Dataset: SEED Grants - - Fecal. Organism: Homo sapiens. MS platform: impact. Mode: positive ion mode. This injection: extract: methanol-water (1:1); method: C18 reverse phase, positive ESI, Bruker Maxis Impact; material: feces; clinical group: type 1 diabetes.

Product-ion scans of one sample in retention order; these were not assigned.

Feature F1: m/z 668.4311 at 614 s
* 158.962 (29)
* 216.918 (13)
* 226.945 (51)
* 389.242 (18)
* 447.278 (19)
* 621.392 (11)
* 665.454 (23)
* 665.945 (67)
* 666.187 (109)
* 666.441 (72)
* 666.592 (16)
* 666.689 (56)
* 666.766 (13)
* 668.432 (999)

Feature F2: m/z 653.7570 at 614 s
* 226.947 (41)
* 337.096 (999)
* 338.099 (186)
* 339.102 (27)
* 651.428 (72)
* 651.677 (68)
* 651.928 (42)
* 652.183 (33)
* 653.757 (901)

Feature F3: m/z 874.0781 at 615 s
* 389.240 (6)
* 447.281 (7)
* 505.319 (6)
* 563.358 (7)
* 621.401 (9)
* 679.438 (7)
* 737.478 (8)
* 872.569 (28)
* 874.079 (999)

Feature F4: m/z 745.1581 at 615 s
* 226.945 (8)
* 409.257 (11)
* 438.279 (18)
* 447.281 (10)
* 467.297 (14)
* 467.798 (9)
* 496.316 (10)
* 525.334 (9)
* 554.355 (11)
* 679.443 (13)
* 737.478 (9)
* 742.491 (11)
* 742.988 (9)
* 745.158 (999)

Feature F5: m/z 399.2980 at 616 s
* 129.983 (25)
* 397.275 (31)
* 399.297 (999)

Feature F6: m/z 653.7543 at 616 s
* 158.963 (28)
* 226.946 (51)
* 337.025 (21)
* 337.096 (799)
* 338.098 (179)
* 339.102 (23)
* 651.428 (46)
* 651.677 (68)
* 651.934 (48)
* 652.174 (26)
* 653.757 (999)

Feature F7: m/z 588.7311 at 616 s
* 117.089 (312)
* 216.912 (270)
* 331.203 (291)
* 351.220 (312)
* 371.225 (268)
* 380.233 (437)
* 389.243 (705)
* 390.240 (300)
* 438.278 (484)
* 447.280 (999)
* 448.287 (274)
* 505.314 (681)
* 563.359 (717)

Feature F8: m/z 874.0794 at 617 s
* 389.242 (7)
* 447.282 (8)
* 505.317 (7)
* 563.359 (8)
* 621.399 (9)
* 679.441 (9)
* 737.482 (7)
* 872.571 (20)
* 874.080 (999)

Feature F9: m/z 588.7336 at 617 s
* 175.129 (307)
* 313.188 (373)
* 331.201 (315)
* 371.228 (298)
* 389.241 (392)
* 409.254 (363)
* 409.759 (350)
* 438.273 (404)
* 447.282 (999)
* 467.298 (347)
* 505.322 (727)
* 563.362 (605)

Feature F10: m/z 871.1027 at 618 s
* 117.088 (554)
* 157.100 (373)
* 175.129 (499)
* 186.119 (440)
* 389.243 (564)
* 447.280 (792)
* 505.319 (723)
* 563.359 (878)
* 621.397 (778)
* 679.443 (999)
* 680.443 (381)
* 737.482 (621)
* 795.515 (639)
* 853.564 (447)

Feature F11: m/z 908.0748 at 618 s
* 226.947 (32)
* 873.579 (999)
* 873.950 (22)
* 874.080 (902)
* 874.579 (555)
* 875.082 (196)
* 875.584 (79)

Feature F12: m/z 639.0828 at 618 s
* 158.961 (38)
* 226.945 (39)
* 229.002 (13)
* 590.060 (21)
* 590.383 (37)
* 590.717 (41)
* 591.050 (16)
* 635.414 (20)
* 635.655 (20)
* 635.901 (15)
* 636.915 (38)
* 637.165 (26)
* 637.419 (38)
* 639.082 (999)

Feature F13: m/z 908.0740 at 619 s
* 226.945 (36)
* 873.579 (999)
* 874.080 (828)
* 874.583 (474)
* 875.081 (220)
* 875.588 (55)

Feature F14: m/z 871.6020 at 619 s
* 117.089 (509)
* 157.100 (496)
* 157.118 (388)
* 175.129 (422)
* 186.120 (594)
* 389.242 (778)
* 447.281 (749)
* 505.320 (871)
* 563.363 (999)
* 621.400 (895)
* 679.445 (821)
* 737.483 (711)
* 795.521 (673)
* 853.562 (498)

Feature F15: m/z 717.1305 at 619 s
* 164.914 (13)
* 226.946 (21)
* 243.933 (15)
* 429.268 (14)
* 705.203 (13)
* 713.426 (14)
* 713.479 (17)
* 713.722 (33)
* 713.967 (32)
* 714.229 (19)
* 714.439 (14)
* 714.960 (17)
* 715.436 (22)
* 717.128 (999)

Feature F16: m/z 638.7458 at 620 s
* 90.976 (18)
* 158.961 (21)
* 216.916 (17)
* 226.944 (30)
* 389.241 (19)
* 590.050 (32)
* 590.386 (22)
* 621.400 (16)
* 635.141 (19)
* 635.403 (32)
* 635.534 (17)
* 636.913 (28)
* 637.161 (34)
* 638.746 (999)

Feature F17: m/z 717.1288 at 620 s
* 158.965 (16)
* 164.919 (15)
* 226.944 (57)
* 243.938 (16)
* 330.879 (17)
* 702.456 (17)
* 713.464 (28)
* 713.720 (25)
* 713.971 (23)
* 714.467 (35)
* 715.194 (19)
* 715.450 (28)
* 715.488 (30)
* 717.129 (999)

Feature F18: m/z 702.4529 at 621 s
* 158.960 (64)
* 226.946 (328)
* 362.915 (48)
* 365.127 (57)
* 564.478 (30)
* 682.433 (29)
* 682.681 (46)
* 682.934 (28)
* 698.472 (90)
* 698.970 (667)
* 699.470 (512)
* 699.965 (171)
* 700.471 (63)
* 702.453 (999)

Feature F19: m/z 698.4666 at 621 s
* 158.961 (28)
* 226.946 (162)
* 362.918 (33)
* 419.240 (22)
* 682.668 (21)
* 682.923 (26)
* 683.185 (21)
* 694.956 (37)
* 695.206 (18)
* 695.453 (52)
* 695.956 (17)
* 696.047 (20)
* 696.774 (31)
* 698.469 (999)

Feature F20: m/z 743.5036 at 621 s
* 265.958 (347)
* 409.255 (530)
* 438.281 (425)
* 447.278 (436)
* 467.299 (351)
* 496.324 (494)
* 621.400 (396)
* 717.127 (894)
* 717.464 (610)
* 717.791 (404)
* 737.484 (347)
* 740.807 (542)
* 741.137 (849)
* 741.473 (999)

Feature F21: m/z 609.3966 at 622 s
* 129.985 (15)
* 132.986 (9)
* 197.974 (11)
* 226.947 (19)
* 265.958 (13)
* 267.155 (11)
* 307.303 (11)
* 389.240 (9)
* 471.335 (13)
* 590.050 (77)
* 590.387 (29)
* 590.717 (20)
* 607.377 (9)
* 609.396 (999)

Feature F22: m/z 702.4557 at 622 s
* 158.960 (79)
* 226.946 (245)
* 362.916 (49)
* 365.124 (50)
* 419.246 (20)
* 682.672 (26)
* 698.465 (64)
* 698.969 (577)
* 699.327 (29)
* 699.472 (353)
* 699.967 (132)
* 700.462 (43)
* 700.944 (18)
* 702.453 (999)

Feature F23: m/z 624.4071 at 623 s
* 158.958 (38)
* 216.917 (50)
* 226.946 (117)
* 393.960 (37)
* 475.979 (23)
* 477.982 (27)
* 539.990 (125)
* 540.988 (21)
* 558.001 (44)
* 621.408 (37)
* 622.011 (999)
* 624.405 (692)

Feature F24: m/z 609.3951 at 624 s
* 129.985 (6)
* 226.949 (6)
* 313.192 (6)
* 389.236 (7)
* 409.255 (7)
* 447.282 (7)
* 505.317 (6)
* 590.057 (8)
* 609.396 (999)

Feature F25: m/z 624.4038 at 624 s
* 158.959 (51)
* 216.918 (72)
* 226.947 (107)
* 455.974 (29)
* 475.983 (30)
* 477.977 (43)
* 539.989 (115)
* 557.995 (32)
* 621.408 (53)
* 621.908 (29)
* 622.010 (999)
* 622.401 (42)
* 622.652 (23)
* 624.406 (838)

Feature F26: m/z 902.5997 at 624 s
* 117.088 (8)
* 226.947 (13)
* 447.285 (9)
* 505.319 (9)
* 621.401 (9)
* 679.445 (12)
* 737.483 (10)
* 873.582 (26)
* 874.080 (18)
* 899.602 (13)
* 899.934 (9)
* 900.268 (9)
* 900.599 (9)
* 902.598 (999)

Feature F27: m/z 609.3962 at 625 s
* 409.259 (7)
* 447.279 (6)
* 590.050 (6)
* 590.381 (6)
* 609.396 (999)

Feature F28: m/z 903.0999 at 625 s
* 186.122 (6)
* 447.280 (11)
* 505.316 (8)
* 563.358 (10)
* 621.400 (9)
* 679.443 (9)
* 737.480 (8)
* 795.521 (7)
* 873.578 (8)
* 874.080 (9)
* 899.594 (8)
* 899.935 (8)
* 901.592 (42)
* 903.100 (999)

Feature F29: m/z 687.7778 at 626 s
* 158.961 (18)
* 216.918 (28)
* 218.911 (13)
* 226.945 (29)
* 447.280 (13)
* 671.918 (19)
* 679.437 (16)
* 684.438 (12)
* 685.433 (29)
* 685.494 (14)
* 685.932 (15)
* 685.990 (31)
* 686.176 (14)
* 687.777 (999)

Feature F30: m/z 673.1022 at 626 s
* 129.982 (18)
* 158.961 (14)
* 226.946 (27)
* 265.955 (46)
* 337.096 (17)
* 365.126 (22)
* 624.744 (13)
* 660.413 (13)
* 669.620 (13)
* 669.938 (17)
* 670.440 (38)
* 670.493 (20)
* 671.418 (81)
* 673.102 (999)

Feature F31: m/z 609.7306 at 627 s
* 389.236 (6)
* 447.280 (9)
* 505.323 (7)
* 563.359 (7)
* 609.731 (999)

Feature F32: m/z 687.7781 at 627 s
* 158.962 (11)
* 175.130 (11)
* 216.916 (22)
* 226.947 (25)
* 447.277 (11)
* 563.358 (10)
* 671.917 (10)
* 679.439 (13)
* 685.409 (14)
* 685.482 (28)
* 685.925 (23)
* 685.985 (12)
* 686.190 (11)
* 687.777 (999)

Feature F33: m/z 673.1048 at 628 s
* 129.983 (17)
* 158.962 (19)
* 226.948 (31)
* 265.954 (40)
* 505.322 (13)
* 609.405 (14)
* 609.730 (17)
* 653.421 (11)
* 660.657 (20)
* 669.950 (13)
* 670.460 (14)
* 670.762 (15)
* 671.425 (41)
* 673.103 (999)

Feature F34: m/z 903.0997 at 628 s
* 447.281 (7)
* 505.319 (7)
* 563.361 (7)
* 621.401 (10)
* 679.440 (9)
* 737.481 (8)
* 901.592 (23)
* 903.100 (999)

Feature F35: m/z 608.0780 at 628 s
* 175.128 (345)
* 226.946 (380)
* 331.203 (362)
* 380.234 (312)
* 389.239 (840)
* 409.258 (484)
* 438.275 (320)
* 447.282 (999)
* 467.295 (415)
* 496.316 (445)
* 505.319 (706)
* 525.330 (312)
* 563.361 (707)
* 605.404 (338)

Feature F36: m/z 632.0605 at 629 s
* 90.976 (37)
* 158.962 (129)
* 226.946 (293)
* 362.913 (21)
* 608.724 (22)
* 609.396 (999)
* 609.730 (969)
* 610.066 (748)
* 610.399 (320)
* 610.731 (88)
* 628.745 (47)
* 629.077 (61)
* 629.412 (43)

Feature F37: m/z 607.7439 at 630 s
* 117.088 (411)
* 226.947 (376)
* 265.954 (474)
* 313.187 (335)
* 331.197 (310)
* 380.235 (513)
* 389.238 (609)
* 409.255 (385)
* 438.273 (413)
* 447.280 (999)
* 467.296 (629)
* 496.315 (352)
* 505.322 (870)
* 563.360 (785)

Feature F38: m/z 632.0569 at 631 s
* 90.975 (26)
* 158.961 (75)
* 226.945 (227)
* 609.054 (25)
* 609.397 (827)
* 609.731 (999)
* 610.066 (607)
* 610.399 (262)
* 610.732 (63)
* 628.741 (62)
* 629.079 (80)
* 629.406 (28)

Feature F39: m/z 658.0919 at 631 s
* 158.960 (32)
* 216.920 (11)
* 226.949 (33)
* 525.340 (12)
* 609.395 (72)
* 609.733 (131)
* 610.064 (68)
* 610.397 (44)
* 638.406 (18)
* 638.899 (11)
* 655.308 (29)
* 655.796 (15)
* 656.410 (16)
* 658.093 (999)

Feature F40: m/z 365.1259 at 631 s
* 90.975 (854)
* 158.961 (488)
* 226.946 (216)
* 243.094 (60)
* 349.189 (57)
* 363.204 (48)
* 365.126 (999)

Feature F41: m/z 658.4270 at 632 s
* 216.915 (12)
* 218.914 (10)
* 226.945 (13)
* 609.394 (14)
* 609.729 (39)
* 610.071 (38)
* 610.397 (23)
* 621.404 (12)
* 638.407 (13)
* 638.650 (11)
* 655.310 (18)
* 655.438 (10)
* 655.804 (9)
* 658.427 (999)

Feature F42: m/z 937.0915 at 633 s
* 902.596 (999)
* 903.098 (902)
* 903.602 (516)
* 904.101 (232)
* 904.603 (65)
* 933.632 (23)

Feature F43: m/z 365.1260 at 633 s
* 90.975 (882)
* 105.030 (68)
* 158.961 (560)
* 161.015 (49)
* 226.948 (138)
* 243.091 (72)
* 365.126 (999)

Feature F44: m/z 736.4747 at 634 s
* 117.088 (21)
* 158.961 (19)
* 226.945 (66)
* 438.279 (24)
* 467.298 (22)
* 525.338 (20)
* 719.457 (20)
* 733.469 (31)
* 733.666 (18)
* 733.826 (25)
* 733.971 (19)
* 734.157 (19)
* 734.489 (24)
* 736.475 (999)

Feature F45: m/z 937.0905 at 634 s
* 226.947 (35)
* 902.598 (999)
* 903.099 (855)
* 903.478 (21)
* 903.601 (450)
* 904.099 (232)
* 904.607 (102)
* 933.124 (50)
* 933.622 (39)

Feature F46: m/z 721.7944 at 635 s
* 158.959 (35)
* 216.919 (14)
* 226.946 (78)
* 702.450 (21)
* 702.703 (15)
* 708.183 (13)
* 718.709 (13)
* 719.044 (14)
* 719.143 (15)
* 719.200 (29)
* 719.454 (38)
* 719.692 (25)
* 719.958 (15)
* 721.796 (999)

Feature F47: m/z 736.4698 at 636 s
* 117.089 (25)
* 158.959 (27)
* 226.944 (98)
* 265.953 (20)
* 389.239 (21)
* 438.273 (26)
* 554.346 (24)
* 732.956 (22)
* 733.467 (24)
* 733.669 (20)
* 733.865 (22)
* 734.469 (45)
* 734.967 (30)
* 736.471 (999)

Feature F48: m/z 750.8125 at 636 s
* 216.918 (42)
* 226.945 (76)
* 563.350 (30)
* 706.787 (40)
* 721.463 (30)
* 737.461 (44)
* 747.492 (45)
* 747.983 (30)
* 748.234 (37)
* 748.486 (72)
* 748.737 (27)
* 748.817 (37)
* 748.974 (67)
* 750.812 (999)

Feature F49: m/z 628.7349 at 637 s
* 158.959 (12)
* 216.914 (7)
* 218.912 (8)
* 226.942 (19)
* 380.229 (6)
* 389.238 (10)
* 409.252 (8)
* 563.352 (7)
* 609.388 (67)
* 609.723 (47)
* 610.059 (32)
* 610.388 (10)
* 621.393 (9)
* 628.734 (999)

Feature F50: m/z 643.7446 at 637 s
* 115.071 (14)
* 117.085 (14)
* 216.915 (24)
* 226.941 (24)
* 389.233 (21)
* 438.270 (12)
* 447.272 (28)
* 505.315 (23)
* 621.392 (24)
* 627.386 (15)
* 640.585 (38)
* 641.598 (21)
* 641.904 (15)
* 643.744 (999)

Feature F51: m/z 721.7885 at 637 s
* 158.961 (24)
* 216.917 (15)
* 226.944 (79)
* 389.237 (13)
* 685.922 (12)
* 702.697 (14)
* 718.945 (34)
* 719.055 (11)
* 719.107 (11)
* 719.196 (20)
* 719.451 (31)
* 719.568 (12)
* 719.963 (12)
* 721.791 (999)

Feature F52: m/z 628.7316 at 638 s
* 158.959 (6)
* 226.944 (11)
* 389.232 (7)
* 438.264 (7)
* 447.277 (6)
* 467.285 (6)
* 496.309 (8)
* 505.310 (7)
* 609.388 (18)
* 609.723 (16)
* 610.051 (10)
* 628.733 (999)

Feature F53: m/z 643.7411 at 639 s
* 175.125 (17)
* 216.913 (16)
* 226.938 (23)
* 313.187 (13)
* 333.314 (14)
* 389.234 (27)
* 447.266 (23)
* 505.310 (29)
* 563.355 (16)
* 621.392 (34)
* 627.642 (13)
* 640.586 (43)
* 641.592 (22)
* 643.741 (999)

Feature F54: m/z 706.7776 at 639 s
* 158.958 (14)
* 226.942 (95)
* 227.946 (20)
* 365.118 (151)
* 366.120 (35)
* 675.164 (12)
* 686.166 (24)
* 686.423 (29)
* 703.450 (20)
* 704.634 (13)
* 704.815 (15)
* 704.937 (13)
* 705.194 (13)
* 706.778 (999)

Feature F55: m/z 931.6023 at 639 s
* 157.113 (7)
* 175.126 (8)
* 226.941 (7)
* 447.277 (9)
* 563.351 (9)
* 621.393 (12)
* 679.423 (9)
* 737.467 (10)
* 853.546 (9)
* 902.579 (28)
* 903.084 (21)
* 929.266 (9)
* 929.589 (10)
* 931.601 (999)

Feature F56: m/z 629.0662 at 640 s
* 389.234 (6)
* 409.250 (5)
* 447.274 (7)
* 563.351 (7)
* 621.395 (5)
* 627.384 (6)
* 629.066 (999)

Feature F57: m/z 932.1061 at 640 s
* 117.087 (7)
* 226.942 (6)
* 389.235 (6)
* 447.276 (7)
* 505.311 (6)
* 563.350 (8)
* 621.389 (10)
* 679.429 (9)
* 737.466 (7)
* 795.507 (8)
* 902.583 (8)
* 903.083 (6)
* 930.599 (32)
* 932.103 (999)

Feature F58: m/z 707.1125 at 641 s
* 158.958 (12)
* 226.943 (47)
* 265.953 (15)
* 365.122 (115)
* 366.127 (26)
* 465.352 (11)
* 703.467 (11)
* 704.119 (12)
* 704.409 (10)
* 704.777 (11)
* 705.394 (23)
* 705.460 (18)
* 705.545 (15)
* 707.112 (999)

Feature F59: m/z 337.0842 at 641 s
* 129.982 (31)
* 134.995 (64)
* 335.165 (116)
* 335.197 (42)
* 337.083 (999)

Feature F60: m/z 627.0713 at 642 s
* 117.085 (388)
* 158.956 (383)
* 216.910 (573)
* 226.938 (999)
* 331.192 (382)
* 380.223 (553)
* 389.226 (864)
* 409.241 (665)
* 438.262 (519)
* 447.266 (991)
* 467.281 (371)
* 505.303 (774)
* 563.343 (815)
* 621.374 (996)

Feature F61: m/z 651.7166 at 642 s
* 226.937 (37)
* 337.085 (693)
* 338.087 (132)
* 628.046 (29)
* 628.384 (28)
* 628.721 (999)
* 629.056 (991)
* 629.390 (609)
* 629.724 (279)
* 630.059 (112)
* 630.393 (35)
* 648.399 (23)

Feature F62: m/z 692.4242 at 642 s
* 158.956 (23)
* 216.910 (44)
* 218.908 (11)
* 226.939 (90)
* 352.874 (13)
* 389.229 (12)
* 643.732 (15)
* 675.155 (23)
* 675.392 (15)
* 689.160 (11)
* 689.414 (24)
* 689.657 (22)
* 690.164 (13)
* 692.425 (999)

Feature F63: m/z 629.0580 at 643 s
* 389.229 (5)
* 505.305 (5)
* 563.343 (5)
* 621.379 (7)
* 629.058 (999)

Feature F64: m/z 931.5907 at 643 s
* 117.085 (6)
* 175.125 (7)
* 389.228 (6)
* 447.267 (5)
* 505.304 (8)
* 563.343 (6)
* 621.378 (8)
* 679.417 (9)
* 737.457 (9)
* 795.493 (5)
* 853.536 (5)
* 929.107 (5)
* 929.600 (6)
* 931.590 (999)

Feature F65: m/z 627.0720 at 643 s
* 216.912 (519)
* 226.941 (679)
* 331.192 (417)
* 380.225 (421)
* 389.228 (814)
* 409.243 (661)
* 438.261 (780)
* 447.267 (999)
* 467.281 (592)
* 496.305 (508)
* 505.302 (853)
* 563.341 (746)
* 564.348 (370)
* 621.379 (793)

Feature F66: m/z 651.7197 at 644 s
* 226.940 (28)
* 337.087 (427)
* 338.089 (91)
* 628.725 (951)
* 629.058 (999)
* 629.394 (623)
* 629.726 (316)
* 630.063 (112)
* 630.402 (40)

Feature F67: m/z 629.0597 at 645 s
* 389.230 (6)
* 447.266 (7)
* 505.304 (5)
* 621.381 (6)
* 629.060 (999)

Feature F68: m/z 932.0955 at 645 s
* 389.231 (6)
* 505.306 (7)
* 563.344 (7)
* 621.381 (10)
* 679.421 (8)
* 737.458 (6)
* 795.497 (6)
* 930.585 (10)
* 932.094 (999)

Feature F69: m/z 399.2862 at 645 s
* 90.971 (15)
* 98.090 (19)
* 129.980 (47)
* 397.270 (27)
* 399.287 (999)

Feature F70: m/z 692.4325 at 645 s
* 129.981 (10)
* 158.956 (27)
* 216.910 (31)
* 226.939 (77)
* 352.883 (12)
* 420.859 (11)
* 628.728 (22)
* 672.421 (11)
* 675.152 (10)
* 689.426 (12)
* 689.647 (15)
* 689.921 (13)
* 690.430 (13)
* 692.429 (999)

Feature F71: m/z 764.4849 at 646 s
* 226.940 (44)
* 409.251 (15)
* 438.765 (15)
* 740.791 (29)
* 741.130 (29)
* 741.457 (19)
* 744.803 (37)
* 745.137 (37)
* 745.468 (20)
* 761.226 (30)
* 761.482 (24)
* 761.726 (20)
* 761.813 (16)
* 764.485 (999)

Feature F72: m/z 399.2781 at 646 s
* 90.971 (21)
* 129.977 (69)
* 134.995 (21)
* 158.953 (22)
* 265.943 (15)
* 397.262 (23)
* 399.279 (999)

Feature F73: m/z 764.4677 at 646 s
* 226.935 (43)
* 438.258 (20)
* 447.257 (15)
* 467.274 (17)
* 740.776 (29)
* 741.105 (24)
* 741.447 (24)
* 744.785 (22)
* 745.126 (31)
* 745.454 (14)
* 760.955 (12)
* 761.209 (19)
* 761.459 (25)
* 764.468 (999)

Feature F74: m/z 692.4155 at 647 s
* 158.952 (35)
* 216.907 (49)
* 218.904 (16)
* 226.935 (101)
* 352.869 (18)
* 465.334 (17)
* 628.711 (24)
* 629.050 (16)
* 672.076 (16)
* 672.747 (18)
* 674.898 (15)
* 675.407 (13)
* 689.907 (17)
* 692.415 (999)

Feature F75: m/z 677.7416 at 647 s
* 158.954 (25)
* 226.933 (22)
* 337.079 (122)
* 338.084 (35)
* 365.109 (341)
* 366.110 (63)
* 628.714 (40)
* 629.046 (132)
* 629.385 (130)
* 629.718 (52)
* 674.888 (37)
* 675.147 (45)
* 675.392 (47)
* 677.742 (999)

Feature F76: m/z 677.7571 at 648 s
* 226.940 (24)
* 337.088 (140)
* 338.093 (24)
* 365.117 (300)
* 366.120 (68)
* 628.727 (34)
* 629.061 (112)
* 629.398 (64)
* 629.734 (34)
* 674.905 (27)
* 675.161 (34)
* 675.413 (30)
* 675.655 (22)
* 677.756 (999)

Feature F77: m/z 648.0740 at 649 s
* 90.973 (21)
* 226.941 (54)
* 337.088 (500)
* 338.090 (81)
* 628.728 (999)
* 628.960 (23)
* 629.061 (907)
* 629.397 (468)
* 629.728 (227)
* 630.062 (59)
* 648.072 (840)

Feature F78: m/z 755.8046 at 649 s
* 216.913 (27)
* 226.940 (72)
* 438.263 (37)
* 752.477 (70)
* 752.718 (70)
* 752.976 (77)
* 753.159 (36)
* 753.228 (87)
* 753.480 (120)
* 753.727 (70)
* 753.971 (60)
* 754.131 (28)
* 754.223 (62)
* 755.803 (999)

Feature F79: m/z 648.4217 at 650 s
* 226.943 (27)
* 337.095 (372)
* 338.098 (73)
* 525.336 (14)
* 628.743 (663)
* 628.860 (14)
* 629.076 (603)
* 629.411 (303)
* 629.745 (108)
* 630.075 (40)
* 631.147 (15)
* 648.422 (999)

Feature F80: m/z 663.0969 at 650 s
* 90.974 (38)
* 129.985 (26)
* 158.963 (45)
* 216.916 (29)
* 226.946 (94)
* 265.957 (42)
* 380.236 (29)
* 389.244 (41)
* 447.281 (26)
* 628.739 (43)
* 629.407 (23)
* 661.371 (42)
* 661.433 (31)
* 663.098 (999)

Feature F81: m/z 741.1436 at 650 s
* 158.959 (23)
* 226.942 (53)
* 265.955 (72)
* 722.458 (25)
* 722.707 (31)
* 728.467 (16)
* 737.483 (44)
* 738.199 (16)
* 738.484 (25)
* 738.829 (19)
* 738.987 (59)
* 739.233 (113)
* 739.480 (96)
* 741.146 (999)

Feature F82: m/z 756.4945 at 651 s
* 216.916 (48)
* 226.945 (84)
* 752.738 (38)
* 752.990 (46)
* 753.166 (37)
* 753.241 (84)
* 753.495 (101)
* 753.744 (92)
* 753.987 (78)
* 754.154 (42)
* 754.247 (53)
* 754.490 (86)
* 754.730 (39)
* 756.500 (999)

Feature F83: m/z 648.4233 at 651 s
* 158.961 (7)
* 226.947 (17)
* 337.096 (202)
* 338.099 (23)
* 380.239 (7)
* 389.240 (11)
* 467.298 (10)
* 505.321 (9)
* 628.742 (167)
* 629.076 (171)
* 629.412 (84)
* 629.744 (34)
* 630.078 (12)
* 648.423 (999)

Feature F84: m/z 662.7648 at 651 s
* 158.960 (25)
* 226.945 (65)
* 265.954 (29)
* 331.198 (16)
* 389.240 (15)
* 438.777 (22)
* 447.280 (23)
* 467.290 (19)
* 505.323 (23)
* 621.399 (19)
* 638.085 (19)
* 642.157 (15)
* 659.438 (18)
* 662.764 (999)

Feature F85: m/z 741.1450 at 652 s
* 158.962 (28)
* 226.947 (55)
* 265.955 (58)
* 401.924 (15)
* 722.700 (21)
* 737.479 (50)
* 737.980 (15)
* 738.154 (23)
* 738.488 (40)
* 738.725 (20)
* 738.978 (55)
* 739.241 (49)
* 739.482 (69)
* 741.147 (999)

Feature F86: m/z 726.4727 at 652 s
* 226.946 (48)
* 677.778 (45)
* 711.438 (26)
* 711.693 (37)
* 711.956 (30)
* 722.711 (28)
* 722.949 (42)
* 723.209 (37)
* 723.458 (31)
* 723.969 (39)
* 724.227 (43)
* 724.469 (57)
* 724.855 (29)
* 726.471 (999)

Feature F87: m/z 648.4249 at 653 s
* 226.946 (7)
* 337.096 (100)
* 338.102 (18)
* 380.239 (5)
* 409.258 (7)
* 438.274 (7)
* 447.276 (7)
* 467.298 (6)
* 621.401 (8)
* 628.743 (54)
* 629.074 (46)
* 629.413 (25)
* 629.748 (12)
* 648.424 (999)

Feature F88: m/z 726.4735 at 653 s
* 226.945 (44)
* 265.959 (19)
* 677.774 (23)
* 711.693 (33)
* 711.948 (26)
* 722.951 (17)
* 723.214 (26)
* 723.448 (26)
* 723.965 (38)
* 724.226 (25)
* 724.460 (43)
* 724.855 (21)
* 724.970 (30)
* 726.470 (999)

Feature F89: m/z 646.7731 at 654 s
* 226.947 (91)
* 337.096 (999)
* 338.097 (87)
* 371.228 (82)
* 389.236 (91)
* 438.275 (128)
* 467.292 (99)
* 496.317 (85)
* 563.363 (102)
* 621.403 (102)
* 628.744 (348)
* 629.075 (234)
* 629.415 (138)
* 643.422 (81)

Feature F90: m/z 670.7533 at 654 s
* 226.945 (64)
* 265.955 (87)
* 647.417 (45)
* 647.753 (57)
* 648.091 (803)
* 648.424 (999)
* 648.760 (685)
* 649.094 (336)
* 649.424 (141)
* 651.669 (40)
* 667.420 (55)
* 667.674 (72)
* 667.924 (64)
* 668.174 (42)

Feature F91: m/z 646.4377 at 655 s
* 337.097 (999)
* 371.229 (174)
* 380.233 (150)
* 389.240 (375)
* 409.257 (305)
* 438.276 (255)
* 447.280 (344)
* 467.299 (332)
* 505.324 (325)
* 554.369 (141)
* 563.359 (248)
* 621.401 (292)
* 628.742 (262)
* 629.069 (196)
